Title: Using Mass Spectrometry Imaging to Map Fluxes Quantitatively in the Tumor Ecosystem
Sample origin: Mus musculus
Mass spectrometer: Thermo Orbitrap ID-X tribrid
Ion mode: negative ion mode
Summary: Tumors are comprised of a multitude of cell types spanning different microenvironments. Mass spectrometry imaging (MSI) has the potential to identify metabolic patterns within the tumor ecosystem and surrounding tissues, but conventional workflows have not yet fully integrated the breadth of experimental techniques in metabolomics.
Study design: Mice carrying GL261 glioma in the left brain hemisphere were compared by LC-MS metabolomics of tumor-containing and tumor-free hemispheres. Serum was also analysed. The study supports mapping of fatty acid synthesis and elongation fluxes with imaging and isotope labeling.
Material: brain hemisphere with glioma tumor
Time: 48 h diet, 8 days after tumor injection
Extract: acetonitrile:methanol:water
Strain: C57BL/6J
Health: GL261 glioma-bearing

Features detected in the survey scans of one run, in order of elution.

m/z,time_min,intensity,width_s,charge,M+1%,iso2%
803.237,4.14,4.5e3,12,-,-,-
102.020,4.14,4.5e3,22,-,-,-
196.065,4.14,4.3e3,7,-,-,-
99.020,4.14,4.2e3,14,-,-,-
264.109,4.14,3.9e3,9,-,-,-
127.897,4.14,3.7e3,27,-,-,-
542.143,4.14,3.2e3,7,-,-,-
136.863,4.14,3.1e3,7,-,-,-
819.386,4.14,2.9e3,14,3,112,-
73.029,4.14,2.9e3,20,-,-,-
171.103,4.14,2.7e3,51,-,-,-
121.051,4.14,2.7e3,11,-,-,-
91.040,4.14,2.6e3,22,-,-,-
97.041,4.14,2.5e3,23,-,-,-
192.023,4.14,2.5e3,16,-,-,-
621.546,4.14,2.5e3,16,-,-,-
294.179,4.14,2.4e3,14,-,-,-
227.165,4.14,2.3e3,22,-,-,-
195.051,4.14,2.2e3,9,-,-,-
156.946,4.14,2.1e3,20,-,-,-
267.098,4.14,1.8e3,11,-,-,-
557.137,4.14,1.7e3,7,-,-,-
279.039,4.14,1.6e3,23,-,-,-
688.210,4.14,1.6e3,9,-,-,-
226.991,4.17,1.6e4,31,-,-,-
92.025,4.17,1.4e4,9,-,-,-
173.495,4.17,1.2e4,18,-,-,-
136.890,4.17,1.0e4,24,-,-,-
325.032,4.17,1.0e4,12,-,-,-
140.986,4.17,8.1e3,29,-,-,-
614.538,4.17,7.8e3,14,-,-,-
270.812,4.17,6.6e3,116,-,-,-
125.899,4.17,6.2e3,16,-,-,-
614.286,4.17,6.0e3,12,2,118,-
330.069,4.17,5.8e3,11,-,-,-
774.250,4.17,4.9e3,12,-,-,-
199.170,4.17,3.9e3,95,-,-,-
93.019,4.17,3.9e3,25,-,-,-
421.077,4.17,3.6e3,12,-,-,-
593.113,4.17,3.6e3,9,-,-,-
621.795,4.17,3.4e3,14,-,-,-
543.141,4.17,3.4e3,9,-,-,-
274.062,4.17,2.9e3,14,-,-,-
621.293,4.17,2.5e3,20,-,-,-
221.067,4.17,2.4e3,18,-,-,-
237.025,4.17,2.4e3,14,-,-,-
138.020,4.17,2.3e3,11,-,-,-
184.098,4.17,1.8e3,14,-,-,-
306.045,4.17,1.7e3,9,-,-,-
115.004,4.17,1.6e3,73,-,-,-
535.153,4.20,2.8e4,11,1,37,-
135.895,4.20,2.6e4,25,1,6,39
123.902,4.20,2.2e4,79,-,-,-
128.035,4.20,1.8e4,54,-,-,-
98.967,4.20,1.7e4,11,-,-,-
197.808,4.20,1.7e4,16,-,-,-
230.103,4.20,1.5e4,9,-,-,-
119.035,4.20,1.0e4,9,-,-,-
173.057,4.20,1.0e4,7,-,-,-
92.928,4.20,1.0e4,7,-,-,-
71.014,4.20,9.7e3,35,-,-,-
190.036,4.20,8.7e3,54,-,-,-
134.865,4.20,8.4e3,11,-,-,-
92.022,4.20,6.1e3,18,-,-,-
94.925,4.20,5.8e3,11,-,-,-
208.983,4.20,4.5e3,9,-,-,-
117.019,4.20,4.2e3,18,-,-,-
327.029,4.20,3.2e3,14,-,-,-
615.039,4.20,2.8e3,16,-,-,-
267.057,4.20,2.7e3,11,-,-,-
138.890,4.20,2.6e3,25,-,-,-
90.010,4.20,1.7e3,22,-,-,-
195.811,4.23,1.6e4,11,-,-,-
199.805,4.23,1.1e4,14,-,-,-
187.097,4.23,1.0e4,7,-,-,-
173.496,4.23,7.0e3,16,-,-,-
397.080,4.23,5.5e3,12,-,-,-
189.004,4.23,4.1e3,28,-,-,-
449.023,4.23,3.4e3,14,-,-,-
399.077,4.23,3.3e3,14,-,-,-
160.061,4.23,2.4e3,12,-,-,-
632.170,4.23,2.0e3,37,-,-,-
221.155,4.23,1.9e3,30,-,-,-
226.989,4.26,1.1e4,9,-,-,-
96.969,4.26,6.8e3,11,-,-,-
163.061,4.26,6.5e3,7,-,-,-
149.043,4.26,5.2e3,9,-,-,-
259.130,4.26,3.5e3,14,-,-,-
133.050,4.26,2.3e3,13,-,-,-
449.026,4.26,2.3e3,18,-,-,-
144.045,4.26,1.7e3,9,-,-,-
134.047,4.29,7.7e3,9,-,-,-
137.892,4.29,7.3e3,11,-,-,-
131.091,4.29,5.6e3,9,-,-,-
99.008,4.29,5.2e3,24,-,-,-
162.839,4.29,3.7e3,11,-,-,-
160.842,4.29,3.5e3,14,-,-,-
83.014,4.29,3.5e3,13,-,-,-
132.030,4.29,3.3e3,9,-,-,-
264.088,4.29,3.1e3,9,-,-,-
228.088,4.29,3.0e3,11,-,-,-
341.072,4.29,2.5e3,9,-,-,-
201.802,4.29,2.5e3,15,-,-,-
153.868,4.29,2.1e3,23,-,-,-
119.947,4.29,1.7e3,13,-,-,-
130.996,4.29,1.6e3,9,-,-,-
142.998,4.32,3.2e4,16,1,5,-
111.009,4.32,2.5e4,46,-,-,-
187.061,4.32,9.9e3,7,-,-,-
708.685,4.32,7.3e3,13,-,-,-
125.899,4.32,6.3e3,42,-,-,-
302.066,4.32,6.3e3,11,-,-,-
187.025,4.32,4.9e3,7,-,-,-
174.957,4.32,4.7e3,22,-,-,-
117.019,4.32,4.4e3,11,-,-,-
167.837,4.32,3.8e3,18,-,-,-
288.778,4.32,2.5e3,18,-,-,-
319.097,4.32,1.8e3,7,-,-,-
92.928,4.35,2.9e4,11,-,-,-
266.090,4.35,2.6e4,15,-,-,-
199.038,4.35,2.5e4,6,-,-,-
327.057,4.35,2.5e4,7,-,-,-
132.868,4.35,2.1e4,18,-,-,-
98.967,4.35,2.0e4,13,-,-,-
94.925,4.35,1.6e4,13,-,-,-
75.009,4.35,1.1e4,38,-,-,-
246.057,4.35,1.1e4,15,-,-,-
239.004,4.35,1.0e4,7,-,-,-
163.024,4.35,1.0e4,6,-,-,-
71.014,4.35,9.8e3,30,-,-,-
316.981,4.35,9.1e3,9,-,-,-
312.908,4.35,7.9e3,15,1,25,38
181.027,4.35,5.9e3,9,-,-,-
124.988,4.35,5.6e3,16,-,-,-
136.863,4.35,5.5e3,9,-,-,-
177.040,4.35,5.4e3,18,-,-,-
161.045,4.35,5.1e3,7,-,-,-
130.957,4.35,4.7e3,20,-,-,-
145.062,4.35,3.8e3,13,-,-,-
245.007,4.35,3.7e3,18,-,-,-
248.054,4.35,3.7e3,18,-,-,-
288.909,4.35,3.3e3,22,-,-,-
193.072,4.35,3.2e3,11,-,-,-
238.007,4.35,3.2e3,7,-,-,-
127.897,4.35,3.1e3,40,-,-,-
330.919,4.35,2.9e3,16,-,-,-
143.071,4.35,2.9e3,11,-,-,-
334.992,4.35,2.9e3,7,-,-,-
293.115,4.35,2.8e3,11,-,-,-
132.954,4.35,2.8e3,7,-,-,-
128.999,4.35,2.4e3,7,-,-,-
129.056,4.35,2.3e3,58,-,-,-
304.063,4.35,2.2e3,7,-,-,-
315.984,4.35,2.2e3,9,-,-,-
394.958,4.35,2.1e3,13,-,-,-
113.035,4.35,1.9e3,38,-,-,-
225.026,4.35,1.8e3,9,-,-,-
311.912,4.35,1.8e3,16,-,-,-
103.003,4.35,1.6e3,9,-,-,-
110.899,4.35,1.6e3,11,-,-,-
210.932,4.38,2.0e4,22,-,-,-
286.912,4.38,1.0e4,20,-,-,-
134.866,4.38,1.0e4,11,-,-,-
196.065,4.38,1.0e4,16,-,-,-
134.865,4.38,1.0e4,15,-,-,-
205.083,4.38,7.9e3,9,-,-,-
212.023,4.38,7.8e3,9,-,-,-
209.934,4.38,4.6e3,25,-,-,-
226.009,4.38,3.5e3,9,-,-,-
165.040,4.38,3.5e3,25,-,-,-
308.995,4.38,3.0e3,9,-,-,-
223.029,4.38,2.1e3,15,-,-,-
390.886,4.38,2.1e3,13,-,-,-
211.931,4.38,2.0e3,24,-,-,-
108.902,4.38,1.9e3,9,-,-,-
172.001,4.38,1.7e3,13,-,-,-
148.043,4.41,3.1e4,6,-,-,-
305.081,4.41,4.9e3,11,-,-,-
189.040,4.41,3.0e3,10,-,-,-
614.288,4.41,2.9e3,15,-,-,-
136.040,4.41,2.7e3,15,-,-,-
256.059,4.41,2.5e3,15,-,-,-
246.110,4.41,2.3e3,15,-,-,-
161.009,4.41,2.2e3,44,-,-,-
91.021,4.45,2.1e4,30,-,-,-
154.947,4.45,2.0e4,9,-,-,-
95.979,4.45,5.2e3,38,-,-,-
254.010,4.45,4.2e3,40,-,-,-
708.349,4.45,3.5e3,10,-,-,-
255.229,4.45,3.4e3,21,-,-,-
209.067,4.45,3.1e3,11,-,-,-
614.539,4.45,2.2e3,30,-,-,-
157.014,4.45,2.1e3,11,-,-,-
258.075,4.45,1.8e3,15,-,-,-
104.043,4.48,1.1e4,77,-,-,-
272.883,4.48,8.4e3,44,-,-,-
361.007,4.48,7.9e3,11,-,-,-
99.926,4.48,7.1e3,17,-,-,-
211.039,4.48,6.2e3,8,-,-,-
93.019,4.48,4.7e3,17,-,-,-
283.030,4.48,4.6e3,15,-,-,-
162.980,4.48,3.4e3,10,-,-,-
88.004,4.48,2.1e3,17,-,-,-
438.984,4.48,2.0e3,15,-,-,-
75.962,4.51,1.8e4,114,-,-,-
85.030,4.51,1.2e4,77,-,-,-
130.931,4.51,6.4e3,10,-,-,-
322.009,4.51,6.1e3,8,-,-,-
175.072,4.51,5.5e3,12,-,-,-
100.986,4.51,5.1e3,17,-,-,-
371.083,4.51,5.1e3,15,-,-,-
195.906,4.51,5.0e3,48,-,-,-
102.020,4.51,4.6e3,19,-,-,-
94.984,4.51,4.2e3,13,-,-,-
170.997,4.51,3.8e3,26,-,-,-
150.039,4.51,3.6e3,10,-,-,-
168.050,4.51,3.2e3,27,-,-,-
401.057,4.51,3.2e3,42,-,-,-
181.060,4.51,2.5e3,8,-,-,-
353.021,4.51,2.3e3,13,-,-,-
93.973,4.51,2.0e3,48,-,-,-
365.036,4.51,1.9e3,15,-,-,-
360.011,4.51,1.6e3,15,-,-,-
203.081,4.54,2.8e4,17,-,-,-
89.024,4.54,2.6e4,13,-,-,-
87.009,4.54,1.3e4,36,-,-,-
222.098,4.54,9.0e3,11,-,-,-
194.940,4.54,6.7e3,21,-,-,-
92.022,4.54,6.2e3,17,-,-,-
603.784,4.54,4.9e3,17,2,74,-
117.929,4.54,4.1e3,21,-,-,-
805.718,4.54,3.2e3,15,3,120,-
133.014,4.54,3.2e3,65,-,-,-
121.041,4.54,3.1e3,55,-,-,-
253.032,4.54,3.1e3,23,-,-,-
80.965,4.54,2.8e3,33,-,-,-
142.051,4.54,2.5e3,42,-,-,-
143.108,4.54,2.4e3,17,-,-,-
253.087,4.54,2.4e3,10,-,-,-
604.533,4.54,2.3e3,10,-,-,-
175.061,4.54,2.0e3,19,-,-,-
134.973,4.54,1.9e3,10,-,-,-
252.066,4.58,2.0e4,11,1,7,-
236.005,4.58,1.2e4,46,1,10,-
88.040,4.58,1.2e4,15,-,-,-
165.040,4.58,9.5e3,8,-,-,-
336.898,4.58,9.5e3,53,1,25,15
112.988,4.58,8.9e3,21,-,-,-
157.123,4.58,8.1e3,17,-,-,-
216.099,4.58,6.8e3,10,-,-,-
78.967,4.58,6.4e3,17,-,-,-
604.034,4.58,6.3e3,13,2,49,-
174.956,4.58,5.1e3,13,-,-,-
114.936,4.58,5.1e3,69,-,-,-
383.047,4.58,4.6e3,23,-,-,-
207.051,4.58,4.0e3,21,-,-,-
131.046,4.58,3.9e3,10,-,-,-
396.866,4.58,3.1e3,29,-,-,-
372.971,4.58,2.6e3,25,-,-,-
283.079,4.58,2.6e3,17,-,-,-
254.982,4.58,2.1e3,31,-,-,-
328.964,4.58,2.0e3,23,-,-,-
347.026,4.58,1.9e3,15,-,-,-
116.050,4.61,1.2e4,8,1,11,-
110.036,4.61,8.8e3,6,-,-,-
111.020,4.61,8.7e3,8,-,-,-
98.025,4.61,4.7e3,48,-,-,-
103.043,4.61,2.5e3,21,-,-,-
100.040,4.61,2.2e3,44,-,-,-
254.012,4.64,9.2e3,42,-,-,-
163.025,4.64,6.9e3,11,-,-,-
123.044,4.64,5.3e3,19,-,-,-
203.078,4.64,5.1e3,8,-,-,-
152.996,4.64,4.5e3,9,-,-,-
109.041,4.64,3.9e3,13,-,-,-
805.384,4.64,2.3e3,17,1,35,-
424.030,4.64,1.9e3,9,-,-,-
228.099,4.64,1.7e3,8,-,-,-
81.046,4.64,1.6e3,11,-,-,-
76.969,4.67,2.9e4,8,-,-,-
96.977,4.67,2.4e4,9,-,-,-
116.051,4.67,1.8e4,8,1,8,-
173.009,4.67,1.3e4,17,-,-,-
225.065,4.67,1.1e4,13,1,13,-
110.036,4.67,1.0e4,8,-,-,-
130.931,4.67,7.7e3,27,-,-,-
446.169,4.67,7.3e3,9,-,-,-
264.060,4.67,5.8e3,13,-,-,-
377.048,4.67,5.2e3,11,-,-,-
121.029,4.67,5.1e3,17,-,-,-
142.066,4.67,5.0e3,11,-,-,-
102.056,4.67,4.4e3,38,-,-,-
242.073,4.67,4.3e3,9,-,-,-
288.084,4.67,3.7e3,11,-,-,-
91.040,4.67,3.7e3,25,-,-,-
132.929,4.67,3.4e3,17,-,-,-
91.030,4.67,3.3e3,23,-,-,-
192.023,4.67,3.3e3,36,-,-,-
429.153,4.67,2.0e3,11,-,-,-
468.151,4.67,2.0e3,8,-,-,-
217.035,4.67,1.9e3,15,-,-,-
283.069,4.70,1.5e4,10,-,-,-
153.030,4.70,5.6e3,11,-,-,-
94.983,4.70,4.4e3,21,-,-,-
103.042,4.70,3.5e3,21,-,-,-
91.040,4.70,3.5e3,17,-,-,-
414.171,4.70,2.9e3,11,-,-,-
205.072,4.70,2.7e3,11,-,-,-
159.030,4.70,2.5e3,23,-,-,-
632.175,4.70,2.4e3,38,-,-,-
191.056,4.70,1.8e3,13,-,-,-
103.043,4.70,1.8e3,21,-,-,-
390.981,4.70,1.7e3,68,-,-,-
143.071,4.70,1.5e3,51,-,-,-
123.045,4.73,2.5e4,10,-,-,-
327.057,4.73,1.4e4,10,1,12,-
316.981,4.73,9.9e3,10,-,-,-
239.004,4.73,7.3e3,11,-,-,-
155.947,4.73,6.1e3,21,-,-,-
258.921,4.73,3.5e3,53,-,-,-
334.991,4.73,3.5e3,10,-,-,-
105.936,4.73,3.4e3,11,-,-,-
394.958,4.73,2.7e3,10,-,-,-
708.351,4.73,2.2e3,11,-,-,-
315.984,4.73,2.1e3,10,-,-,-
137.034,4.73,2.0e3,10,-,-,-
238.007,4.73,1.8e3,10,-,-,-
376.118,4.73,1.8e3,11,-,-,-
256.020,4.73,1.7e3,44,-,-,-
165.040,4.76,2.8e4,11,1,5,7
163.025,4.76,1.3e4,11,-,-,-
216.088,4.76,1.0e4,11,-,-,-
308.995,4.76,8.5e3,10,-,-,-
455.098,4.76,4.8e3,10,-,-,-
474.843,4.76,4.6e3,42,1,35,-
150.042,4.76,2.7e3,13,-,-,-
192.991,4.76,2.3e3,8,-,-,-
181.072,4.76,2.1e3,25,-,-,-
234.923,4.76,1.9e3,23,-,-,-
229.048,4.76,1.8e3,8,-,-,-
116.959,4.76,1.8e3,52,-,-,-
232.094,4.76,1.7e3,17,-,-,-
135.028,4.80,2.0e4,8,-,-,-
232.925,4.80,1.6e4,72,-,-,-
292.892,4.80,6.0e3,52,-,-,-
190.051,4.80,5.0e3,12,-,-,-
173.494,4.80,4.2e3,15,-,-,-
93.019,4.80,3.4e3,15,-,-,-
117.929,4.80,3.3e3,36,-,-,-
194.903,4.80,3.0e3,10,-,-,-
384.966,4.80,2.6e3,8,-,-,-
74.025,4.80,2.4e3,12,-,-,-
146.082,4.80,2.4e3,13,-,-,-
275.935,4.80,1.8e3,42,-,-,-
820.571,4.80,1.6e3,57,-,-,-
144.045,4.80,1.6e3,15,-,-,-
160.949,4.80,1.5e3,36,-,-,-
370.869,4.80,1.5e3,31,-,-,-
194.906,4.83,3.1e4,17,-,-,-
93.001,4.83,2.6e4,161,-,-,-
194.940,4.83,7.6e3,10,-,-,-
310.902,4.83,5.6e3,33,-,-,-
121.029,4.83,5.4e3,29,-,-,-
130.087,4.83,4.9e3,42,-,-,-
156.944,4.83,4.2e3,55,-,-,-
92.025,4.83,4.0e3,44,-,-,-
233.078,4.83,3.9e3,14,-,-,-
144.975,4.83,2.5e3,27,-,-,-
143.108,4.83,2.4e3,31,-,-,-
134.973,4.83,2.2e3,14,-,-,-
403.028,4.83,2.1e3,8,-,-,-
192.911,4.83,2.0e3,42,-,-,-
241.094,4.83,1.9e3,10,-,-,-
143.046,4.83,1.7e3,10,-,-,-
151.061,4.86,1.4e4,6,-,-,-
197.021,4.86,1.0e4,8,-,-,-
149.045,4.86,7.1e3,8,-,-,-
92.022,4.86,6.0e3,17,-,-,-
98.025,4.86,5.2e3,25,-,-,-
116.070,4.86,4.8e3,19,-,-,-
161.057,4.86,4.2e3,8,-,-,-
117.075,4.86,3.5e3,6,-,-,-
145.050,4.86,3.2e3,15,-,-,-
80.975,4.86,2.1e3,35,-,-,-
87.045,4.86,2.0e3,12,-,-,-
95.025,4.86,1.7e3,50,-,-,-
168.024,4.89,2.1e4,8,1,10,-
185.012,4.89,9.7e3,8,-,-,-
167.017,4.89,3.9e3,10,-,-,-
140.986,4.89,2.9e3,10,-,-,-
341.038,4.89,1.9e3,8,-,-,-
96.977,4.93,2.3e4,29,-,-,-
189.003,4.93,8.3e3,10,-,-,-
139.984,4.93,8.1e3,14,-,-,-
99.926,4.93,7.5e3,21,-,-,-
124.015,4.93,7.2e3,10,-,-,-
359.048,4.93,7.0e3,12,-,-,-
157.123,4.93,6.4e3,17,-,-,-
230.017,4.93,6.1e3,12,-,-,-
149.046,4.93,5.8e3,10,-,-,-
